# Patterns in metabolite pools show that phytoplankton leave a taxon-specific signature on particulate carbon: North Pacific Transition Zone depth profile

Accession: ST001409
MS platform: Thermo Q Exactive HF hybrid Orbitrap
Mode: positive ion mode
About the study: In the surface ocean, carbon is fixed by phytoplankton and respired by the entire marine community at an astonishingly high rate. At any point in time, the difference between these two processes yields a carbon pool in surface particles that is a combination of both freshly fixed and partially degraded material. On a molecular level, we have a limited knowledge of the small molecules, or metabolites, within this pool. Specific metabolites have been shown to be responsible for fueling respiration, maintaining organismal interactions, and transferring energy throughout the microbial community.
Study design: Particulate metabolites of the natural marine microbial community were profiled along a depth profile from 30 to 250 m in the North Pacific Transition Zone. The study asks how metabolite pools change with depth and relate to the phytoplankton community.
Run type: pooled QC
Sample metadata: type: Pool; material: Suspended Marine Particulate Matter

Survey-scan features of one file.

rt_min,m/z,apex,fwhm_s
19.62,152.047,6.9e4,240
19.62,144.052,5.1e4,142
19.62,312.910,3.4e4,130
19.62,116.118,3.4e4,56
19.62,604.895,3.0e4,32
19.64,350.017,3.7e4,162
19.64,183.035,3.3e4,7
19.64,115.060,2.9e4,15
19.64,188.128,2.8e4,23
19.65,165.064,1.6e5,17
19.67,183.032,3.9e4,50
19.67,227.476,3.4e4,47
19.67,370.991,3.3e4,61
19.67,180.054,3.2e4,61
19.67,710.879,3.1e4,15
19.67,138.103,3.1e4,88
19.68,108.081,3.4e4,54
19.68,605.893,3.1e4,21
19.68,733.853,2.9e4,25
19.70,144.102,3.5e4,63
19.70,119.069,3.3e4,131
19.70,456.959,3.1e4,15
19.71,150.102,3.7e4,31
19.82,266.223,3.9e4,103
19.82,157.979,3.4e4,115
19.82,213.094,3.2e4,27
19.82,289.000,3.0e4,34
19.82,199.169,2.9e4,10
19.83,247.166,3.2e4,129
19.88,525.894,4.2e4,11
19.88,183.035,3.9e4,12
19.88,203.037,3.0e4,39
19.88,126.077,2.8e4,21
19.89,223.021,2.8e4,36
19.91,157.097,3.1e4,6
19.93,279.890,2.9e4,26
19.96,153.102,3.3e4,59
19.99,115.060,3.3e4,11
20.02,111.039,3.4e4,25
20.02,365.207,3.3e4,68
